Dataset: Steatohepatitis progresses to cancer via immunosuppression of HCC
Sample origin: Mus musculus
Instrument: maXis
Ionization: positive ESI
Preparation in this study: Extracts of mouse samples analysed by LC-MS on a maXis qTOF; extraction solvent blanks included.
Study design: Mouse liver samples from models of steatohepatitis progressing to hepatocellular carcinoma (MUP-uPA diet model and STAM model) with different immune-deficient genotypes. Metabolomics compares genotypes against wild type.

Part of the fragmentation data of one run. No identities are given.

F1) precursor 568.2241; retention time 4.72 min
Product m/z,relative abundance (%)
289.219,7
373.291,6
393.209,31
394.213,8
411.219,67
412.223,12
429.232,34
430.232,10
447.243,28
448.239,7
465.258,7
466.254,5
509.187,15
527.195,61
528.202,31
529.190,6
543.189,9
545.207,100
546.212,23
547.220,6
549.315,5
566.302,6

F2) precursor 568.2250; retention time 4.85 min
Product m/z,relative abundance (%)
86.096,10
293.205,12
333.136,11
393.212,25
411.217,36
412.226,18
429.229,25
434.170,10
447.239,30
465.248,15
492.709,10
522.267,10
527.201,70
528.200,20
531.206,12
545.148,13
545.210,100
546.207,24
565.263,11
565.366,20
566.344,13
568.229,16

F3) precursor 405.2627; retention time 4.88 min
Product m/z,relative abundance (%)
81.070,26
143.080,18
145.101,28
151.034,14
152.083,14
153.101,14
155.067,18
171.114,20
200.152,14
228.100,14
241.159,14
245.158,14
268.185,36
279.243,19
351.237,33
353.247,29
369.248,57
371.257,19
387.258,55
397.751,21
403.233,17
405.263,100

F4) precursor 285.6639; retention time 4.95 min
Product m/z,relative abundance (%)
103.965,8
115.056,8
141.058,8
159.123,12
171.083,12
175.149,9
200.112,19
205.894,8
215.120,59
224.126,55
233.130,80
234.133,13
242.137,48
242.211,8
251.141,100
260.146,88
263.152,21
269.146,8
271.115,7
272.153,37
274.156,21
275.164,8

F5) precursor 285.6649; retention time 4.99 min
Product m/z,relative abundance (%)
145.100,11
156.086,8
157.102,8
161.134,11
185.078,7
187.111,7
206.117,12
215.118,34
217.119,12
224.123,75
233.132,56
242.134,71
251.141,57
254.143,7
260.148,100
261.146,7
263.152,19
269.153,7
271.123,10
272.157,59
274.154,43
283.162,7

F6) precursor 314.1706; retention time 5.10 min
Product m/z,relative abundance (%)
95.087,32
138.102,26
147.123,30
149.059,26
164.153,27
170.109,27
182.089,37
185.050,27
189.112,25
199.023,26
200.097,33
205.126,32
215.120,44
235.095,39
242.095,32
266.872,26
271.201,29
275.175,25
291.152,50
303.160,100
304.739,32
311.169,30

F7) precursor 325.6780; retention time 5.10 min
Product m/z,relative abundance (%)
137.999,6
163.072,6
179.066,8
189.170,6
193.143,8
198.025,8
206.113,7
222.136,7
237.135,7
251.156,11
252.755,16
264.145,8
273.151,11
291.155,75
292.162,6
293.102,7
299.125,9
303.162,100
311.667,16
314.173,25
314.675,15
321.222,6

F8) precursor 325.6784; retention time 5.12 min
Product m/z,relative abundance (%)
81.075,9
193.003,12
199.088,6
210.090,6
233.142,13
251.046,6
260.109,8
264.198,8
282.153,7
283.173,7
291.155,38
293.891,6
300.148,8
302.017,6
303.163,100
312.162,7
313.124,6
313.185,8
314.169,50
314.669,36
315.171,9
316.175,6

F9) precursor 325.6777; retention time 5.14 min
Product m/z,relative abundance (%)
158.084,15
199.092,19
223.079,16
227.140,15
231.102,22
233.129,15
237.116,20
271.107,18
281.266,15
291.100,18
291.151,56
292.159,15
299.108,17
301.207,15
302.073,16
303.167,100
303.668,98
304.164,17
313.700,26
314.200,15
314.665,47
324.160,15

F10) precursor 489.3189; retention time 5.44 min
Product m/z,relative abundance (%)
107.086,67
109.100,54
121.103,54
133.106,50
161.130,91
163.149,68
173.131,47
175.147,69
187.146,44
191.142,52
203.178,65
211.144,62
217.197,61
223.175,64
231.168,51
423.288,61
425.296,93
441.341,47
451.285,70
471.306,99
481.254,48
487.302,100

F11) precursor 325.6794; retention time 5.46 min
Product m/z,relative abundance (%)
115.058,16
127.050,17
133.072,15
175.152,15
191.080,20
195.087,14
201.070,15
212.126,15
217.118,16
236.142,20
242.141,44
250.087,20
250.136,23
264.137,20
273.135,18
298.132,19
303.162,50
311.669,16
312.161,47
314.170,100
314.671,60
323.175,32

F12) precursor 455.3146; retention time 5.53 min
Product m/z,relative abundance (%)
119.083,19
133.100,19
157.102,20
159.116,44
161.133,20
173.134,28
175.150,21
187.149,20
193.160,23
197.134,19
201.166,20
210.142,14
231.145,17
257.154,18
261.143,19
289.193,15
409.308,32
425.300,27
437.310,100
438.301,21
453.300,22
455.321,72

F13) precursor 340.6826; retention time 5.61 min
Product m/z,relative abundance (%)
101.025,3
145.108,4
162.147,4
190.082,5
207.013,4
217.122,3
217.147,5
233.165,4
240.231,4
248.144,8
257.148,3
262.952,4
305.154,27
306.149,6
316.659,100
317.159,31
317.660,6
318.672,4
319.665,3
320.903,3
328.167,23
328.665,13

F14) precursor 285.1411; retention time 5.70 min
Product m/z,relative abundance (%)
88.039,80
93.072,57
96.087,47
135.121,53
140.145,45
149.130,50
154.071,55
175.149,58
188.091,100
218.172,45
223.115,60
225.096,52
225.201,73
233.150,47
242.060,48
244.112,50
264.123,65
264.141,58
265.185,58
265.271,73
271.084,45
272.134,83

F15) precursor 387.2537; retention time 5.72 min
Product m/z,relative abundance (%)
95.085,10
97.063,22
139.108,10
145.098,20
175.152,10
216.145,11
251.187,16
260.280,11
265.160,12
271.171,11
278.200,14
315.281,11
323.138,14
335.238,14
338.186,11
347.147,12
351.225,16
367.122,18
369.250,100
370.241,13
385.235,35
385.318,29

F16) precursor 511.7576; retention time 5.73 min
Product m/z,relative abundance (%)
95.076,11
137.096,10
157.108,12
162.068,10
176.044,10
203.181,14
279.043,11
280.066,11
282.213,11
284.074,13
335.021,19
423.279,12
437.305,20
441.240,13
481.082,26
491.246,11
491.476,12
500.243,100
500.751,51
508.333,11
509.282,25
509.724,13

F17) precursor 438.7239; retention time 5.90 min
Product m/z,relative abundance (%)
124.994,9
133.101,11
135.080,9
135.125,12
156.015,10
189.010,18
191.177,10
215.192,11
223.149,10
236.148,11
261.037,15
278.350,11
279.040,26
335.033,39
415.679,10
418.222,25
427.215,100
427.716,66
428.220,16
428.695,10
429.210,12
437.191,18

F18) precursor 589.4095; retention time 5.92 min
Product m/z,relative abundance (%)
86.095,16
97.027,10
132.078,10
162.093,11
165.167,12
189.164,12
201.162,14
203.178,12
239.181,10
245.189,27
353.244,11
409.357,10
421.349,49
423.362,18
439.359,100
440.357,10
523.334,10
569.240,13
573.296,13
586.377,13
587.116,10
589.406,12

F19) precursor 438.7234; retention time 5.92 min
Product m/z,relative abundance (%)
121.092,6
161.132,9
163.150,13
165.076,7
168.020,8
189.164,9
193.164,7
199.146,8
233.189,7
245.202,7
261.025,16
279.037,18
297.192,9
299.264,8
300.697,7
335.025,13
418.210,14
418.453,7
419.292,7
421.281,7
427.218,100
427.718,16

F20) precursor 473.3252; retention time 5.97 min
Product m/z,relative abundance (%)
95.083,25
121.102,20
144.092,19
149.133,20
159.122,15
161.136,14
163.112,17
185.130,23
187.144,32
189.125,18
190.161,14
193.166,17
205.121,19
217.158,24
231.143,17
235.174,20
409.314,28
455.295,15
455.317,21
456.315,16
462.196,16
473.319,100

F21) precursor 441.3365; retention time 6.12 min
Product m/z,relative abundance (%)
84.081,60
111.084,87
121.101,64
135.118,61
163.152,63
175.140,91
189.163,96
201.164,54
203.182,86
206.111,57
219.173,50
221.156,67
231.136,64
232.177,49
232.210,66
315.232,76
383.186,67
423.322,56
423.344,67
425.335,61
439.353,50
441.338,100

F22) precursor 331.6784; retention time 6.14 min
Product m/z,relative abundance (%)
93.069,21
95.086,19
109.101,21
119.084,18
121.097,19
138.159,19
151.147,15
183.072,15
218.154,19
225.125,15
226.121,15
238.122,21
247.133,16
266.162,15
270.133,37
271.146,29
279.142,48
297.241,15
308.699,14
317.666,50
320.172,100
320.677,23

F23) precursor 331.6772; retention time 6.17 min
Product m/z,relative abundance (%)
81.067,17
137.130,18
145.051,14
173.118,12
209.145,12
239.145,15
248.140,34
261.219,17
262.148,16
270.135,100
279.149,68
280.151,19
288.147,37
289.175,15
297.144,18
297.245,22
298.248,12
308.662,44
308.904,12
320.096,12
320.170,66
320.669,22

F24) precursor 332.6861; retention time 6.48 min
Product m/z,relative abundance (%)
79.054,24
95.085,22
174.078,18
187.155,17
189.165,23
218.156,25
227.157,43
235.154,18
236.159,21
239.136,21
240.147,42
249.155,40
249.187,18
262.137,20
271.144,100
272.145,17
280.154,49
289.157,20
295.115,25
300.672,18
303.107,18
323.157,18

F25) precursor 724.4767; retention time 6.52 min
Product m/z,relative abundance (%)
81.032,5
83.072,5
97.106,5
119.085,8
179.179,10
180.186,5
257.228,8
274.255,8
292.263,60
293.260,5
309.887,6
310.273,100
311.277,18
312.286,7
434.279,5
437.190,26
438.199,10
509.227,6
519.161,5
558.312,5
606.619,5
724.487,8

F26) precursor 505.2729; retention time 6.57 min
Product m/z,relative abundance (%)
76.022,15
95.084,8
97.065,6
116.016,9
117.072,8
119.087,9
121.100,6
131.082,6
144.011,11
145.050,6
145.102,10
162.021,39
173.134,11
179.048,32
185.130,6
203.183,21
327.240,8
439.318,12
440.326,6
457.327,17
486.345,9
505.272,100

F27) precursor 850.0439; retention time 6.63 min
Product m/z,relative abundance (%)
175.072,6
245.940,6
265.063,5
297.937,5
335.254,5
362.168,5
397.137,5
426.255,8
431.946,8
437.186,8
438.199,9
507.965,6
589.748,6
654.717,5
675.978,8
776.510,7
798.869,5
808.001,100
808.995,18
847.407,7
848.336,10
850.046,34

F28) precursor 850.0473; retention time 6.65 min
Product m/z,relative abundance (%)
159.118,6
178.129,6
191.182,5
233.152,6
238.043,6
245.943,5
268.920,4
270.163,4
285.238,5
413.206,4
471.959,7
489.742,5
538.271,5
563.961,5
675.972,12
807.872,5
807.997,100
809.017,7
831.559,5
840.965,5
847.537,5
850.049,46

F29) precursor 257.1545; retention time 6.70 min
Product m/z,relative abundance (%)
135.115,13
175.150,13
177.164,15
178.040,13
185.132,19
190.965,21
197.104,16
203.105,18
210.128,13
213.123,13
216.121,15
225.132,83
233.127,66
234.139,100
237.145,19
243.140,23
245.130,27
246.146,38
249.109,23
252.153,16
255.098,20
255.178,15

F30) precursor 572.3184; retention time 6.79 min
Product m/z,relative abundance (%)
122.059,10
158.083,30
176.090,11
215.138,5
220.035,8
223.995,6
294.071,11
299.259,81
300.258,11
347.154,5
349.131,5
436.225,5
455.299,6
500.273,15
501.274,7
518.292,40
519.294,7
536.298,9
554.315,8
555.316,7
569.275,14
572.319,100

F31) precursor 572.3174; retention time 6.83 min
Product m/z,relative abundance (%)
123.060,7
158.083,40
174.111,7
176.091,24
194.098,8
220.042,8
294.078,11
299.257,91
300.261,27
434.692,7
441.287,9
446.293,12
500.272,8
518.287,69
519.294,19
536.301,10
553.301,7
554.311,9
560.332,7
569.272,15
570.278,9
572.321,100

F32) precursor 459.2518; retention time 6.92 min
Product m/z,relative abundance (%)
109.099,12
135.116,10
154.942,11
161.134,16
187.149,13
191.176,12
203.180,11
233.159,10
299.255,17
401.223,13
408.478,10
411.012,12
419.218,100
420.214,13
428.726,16
438.301,12
439.357,15
440.363,11
453.201,22
457.253,14
457.377,27
459.251,23

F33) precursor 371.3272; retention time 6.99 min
Product m/z,relative abundance (%)
95.091,9
118.087,17
147.068,10
254.285,10
264.270,18
266.288,16
276.265,13
278.285,14
282.278,12
291.748,11
293.294,12
294.282,15
300.291,12
305.287,15
306.282,17
323.313,17
336.304,16
348.219,10
353.325,8
354.296,15
369.262,10
371.328,100

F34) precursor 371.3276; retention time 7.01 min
Product m/z,relative abundance (%)
118.086,23
123.095,10
129.053,17
147.066,12
159.028,20
159.119,12
161.133,11
228.114,11
237.173,10
259.057,10
266.289,10
276.276,11
282.280,17
292.285,14
294.283,11
331.089,11
336.294,10
339.835,12
342.327,15
354.302,18
355.239,10
371.333,100

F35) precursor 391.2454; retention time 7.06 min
Product m/z,relative abundance (%)
129.108,3
145.134,3
150.090,3
161.121,3
167.042,3
175.146,3
177.004,3
195.011,3
205.130,3
212.022,2
241.075,3
265.151,2
287.131,3
314.065,2
316.173,3
317.125,2
349.701,3
358.664,3
358.698,2
373.253,2
389.259,3
391.245,100

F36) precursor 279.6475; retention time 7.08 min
Product m/z,relative abundance (%)
86.095,43
87.100,38
97.064,42
104.105,69
121.098,66
136.932,61
147.067,33
149.019,36
151.033,43
154.945,46
159.123,39
174.058,44
179.030,34
181.024,38
184.052,40
184.074,89
205.111,34
228.979,34
240.094,100
241.083,36
250.987,37
253.259,41

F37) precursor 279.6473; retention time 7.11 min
Product m/z,relative abundance (%)
83.089,40
118.921,71
122.108,31
123.114,45
124.117,31
135.109,32
136.935,30
138.136,33
147.121,32
184.074,93
185.077,54
188.150,40
210.967,47
228.976,70
231.145,36
240.100,100
241.144,31
249.111,59
260.127,57
263.129,38
267.122,32
273.140,32

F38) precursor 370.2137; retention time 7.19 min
Product m/z,relative abundance (%)
145.101,14
177.003,18
179.140,16
189.164,13
203.176,25
217.198,23
240.270,11
245.141,11
338.209,21
339.281,11
347.198,100
347.413,12
347.703,31
348.200,17
349.699,12
350.211,17
351.258,15
356.204,21
358.698,23
359.206,29
359.720,12
368.162,19

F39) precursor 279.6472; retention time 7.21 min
Product m/z,relative abundance (%)
81.068,20
86.096,17
95.086,26
104.104,25
119.081,14
131.002,16
136.930,20
149.021,17
154.943,30
162.948,15
166.061,16
172.952,16
180.958,15
184.074,100
185.076,18
198.966,17
216.972,15
228.979,20
240.099,16
241.111,17
244.027,18
258.045,16

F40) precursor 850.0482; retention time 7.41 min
Product m/z,relative abundance (%)
158.079,4
209.090,4
228.218,4
235.982,5
384.179,4
415.205,4
449.195,4
451.957,5
490.164,4
502.318,5
563.963,4
576.320,4
583.967,4
641.408,4
675.982,10
694.999,5
707.843,4
720.193,6
753.481,5
807.815,5
808.008,100
808.996,12

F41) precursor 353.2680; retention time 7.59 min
Product m/z,relative abundance (%)
84.080,8
93.069,9
119.088,8
122.105,9
137.133,13
149.061,12
156.084,8
159.117,8
161.130,10
163.148,10
182.115,9
191.148,8
205.165,8
209.147,8
227.133,13
243.217,9
245.230,9
261.221,11
262.223,12
308.376,9
328.696,9
353.269,100

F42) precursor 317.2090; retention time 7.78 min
Product m/z,relative abundance (%)
79.050,7
85.093,6
109.101,5
135.116,11
143.089,6
151.111,6
175.057,6
176.145,5
190.160,5
206.151,6
216.110,9
230.957,5
233.126,5
255.998,5
271.152,6
282.167,7
284.273,5
293.174,6
300.151,10
313.100,5
315.299,10
317.206,100

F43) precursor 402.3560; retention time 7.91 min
Product m/z,relative abundance (%)
85.027,15
105.074,10
137.069,9
159.035,9
198.126,9
201.127,9
223.144,9
233.184,9
283.265,94
284.175,10
284.264,34
288.832,10
327.316,9
334.273,9
357.235,17
371.700,9
382.321,14
385.350,13
400.241,8
400.283,17
400.344,86
402.356,100

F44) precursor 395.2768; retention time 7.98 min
Product m/z,relative abundance (%)
104.111,6
123.045,8
125.083,8
161.132,12
162.136,7
177.021,6
191.168,6
197.030,7
245.099,6
252.139,8
260.150,7
282.258,6
311.187,8
331.155,6
338.308,6
361.300,6
380.223,8
385.207,10
393.159,6
393.259,16
393.351,9
395.275,100

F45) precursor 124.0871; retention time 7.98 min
Product m/z,relative abundance (%)
77.037,19
84.958,9
124.085,100

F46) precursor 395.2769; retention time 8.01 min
Product m/z,relative abundance (%)
97.100,9
109.103,13
130.089,8
135.121,7
140.002,8
153.024,8
169.094,9
173.141,8
209.075,9
223.107,7
228.975,7
240.173,12
246.106,9
252.133,8
292.300,8
316.228,8
334.140,10
335.161,13
349.188,7
349.718,7
393.265,10
395.277,100

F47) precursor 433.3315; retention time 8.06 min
Product m/z,relative abundance (%)
131.086,11
137.045,8
145.103,25
155.009,9
161.143,10
173.132,10
197.081,10
217.049,8
239.175,9
255.211,87
271.210,13
273.221,100
274.224,14
275.228,8
303.275,8
307.180,8
333.190,8
414.342,11
415.327,23
416.324,16
430.362,12
431.368,15

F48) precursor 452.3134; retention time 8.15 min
Product m/z,relative abundance (%)
115.037,45
145.100,21
154.995,20
158.025,16
159.119,20
180.032,30
181.107,19
185.126,20
243.159,17
257.179,17
258.193,16
280.298,100
281.298,19
294.974,18
298.311,73
308.289,19
378.307,19
403.340,17
429.297,21
432.674,20
434.298,20
443.206,17

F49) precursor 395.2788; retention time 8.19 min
Product m/z,relative abundance (%)
81.077,7
131.088,5
159.049,5
173.026,5
236.106,6
236.989,6
239.146,7
246.137,4
263.242,5
264.071,5
269.111,5
338.132,5
339.212,7
339.313,6
352.170,5
358.276,5
377.326,10
379.295,7
393.255,9
393.301,11
393.344,5
395.274,100

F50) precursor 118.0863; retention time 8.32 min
Product m/z,relative abundance (%)
116.973,8
117.026,15
117.076,12
118.086,100

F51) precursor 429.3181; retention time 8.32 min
Product m/z,relative abundance (%)
145.100,15
161.131,8
177.168,33
189.166,11
205.162,9
233.192,18
255.210,10
271.204,12
273.224,21
309.285,13
310.294,13
324.333,12
339.272,9
355.252,8
381.345,10
409.343,10
410.351,22
426.324,10
427.294,10
427.317,10
427.358,88
429.318,100

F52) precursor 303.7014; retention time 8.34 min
Product m/z,relative abundance (%)
81.070,5
97.063,3
97.991,4
109.101,6
115.999,4
172.954,4
179.060,5
190.118,4
197.093,4
207.151,5
210.965,5
242.162,3
260.170,4
272.183,8
281.191,20
283.195,4
285.229,5
289.689,5
292.194,100
292.695,56
293.192,5
301.195,15

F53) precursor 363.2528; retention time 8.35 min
Product m/z,relative abundance (%)
99.116,56
131.088,84
137.060,56
149.019,65
149.111,47
150.023,51
163.143,60
179.088,88
203.160,67
219.139,58
253.117,54
263.158,77
267.144,100
315.214,65
333.139,58
338.144,77
343.107,63
345.178,58
345.327,47
346.330,47
347.345,60
361.199,65

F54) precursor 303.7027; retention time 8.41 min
Product m/z,relative abundance (%)
81.069,6
95.082,7
97.992,7
107.088,7
133.101,5
139.038,5
145.102,9
147.116,7
161.134,8
175.110,5
184.072,15
185.135,5
225.147,5
238.157,5
242.157,7
251.166,16
260.172,20
281.175,5
289.692,14
292.193,100
292.694,36
301.195,9

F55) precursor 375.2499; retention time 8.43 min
Product m/z,relative abundance (%)
93.072,26
107.085,27
109.063,34
110.071,29
147.080,24
167.024,26
175.154,48
199.137,26
203.151,25
206.156,25
215.122,26
223.121,31
229.128,35
293.318,26
311.299,26
312.314,26
327.176,25
341.189,25
355.276,27
362.214,35
373.351,100
373.733,37

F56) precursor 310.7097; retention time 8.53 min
Product m/z,relative abundance (%)
107.086,18
119.085,16
135.113,14
139.020,11
149.013,10
222.158,10
231.165,22
234.168,10
236.200,10
240.164,85
249.168,28
250.173,11
264.275,12
287.689,19
292.263,87
293.270,40
296.701,15
299.203,100
299.704,71
308.209,41
308.711,35
309.134,18

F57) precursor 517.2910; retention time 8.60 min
Product m/z,relative abundance (%)
176.996,13
184.070,4
195.000,8
199.149,4
247.064,4
251.027,5
289.182,5
425.242,6
455.328,6
483.506,5
487.368,11
487.865,13
488.370,4
496.328,4
496.366,8
498.331,4
498.872,10
499.428,4
507.882,4
508.385,5
515.380,4
517.292,100

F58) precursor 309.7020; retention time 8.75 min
Product m/z,relative abundance (%)
81.071,10
93.069,14
95.082,13
161.133,11
187.145,10
205.142,10
230.153,24
239.158,37
240.161,15
248.159,59
257.170,19
266.176,15
275.190,10
287.187,21
292.263,29
295.684,12
298.194,100
298.698,73
299.200,22
299.699,10
307.199,26
307.706,19

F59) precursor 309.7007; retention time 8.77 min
Product m/z,relative abundance (%)
147.119,20
157.102,15
177.166,13
201.130,10
230.153,22
233.151,10
239.159,59
240.159,11
245.193,13
248.161,48
249.171,12
257.166,42
266.164,20
286.682,22
287.188,13
292.264,10
296.192,16
298.194,100
298.694,93
301.208,10
307.202,54
307.697,19

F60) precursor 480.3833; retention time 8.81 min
Product m/z,relative abundance (%)
95.087,4
98.982,5
111.080,4
121.100,4
135.115,6
155.011,7
161.132,5
175.146,5
205.156,4
207.174,5
219.170,8
229.049,4
245.191,11
246.196,5
273.222,10
285.219,4
381.316,8
421.346,14
422.348,4
439.358,100
440.362,22
478.352,4
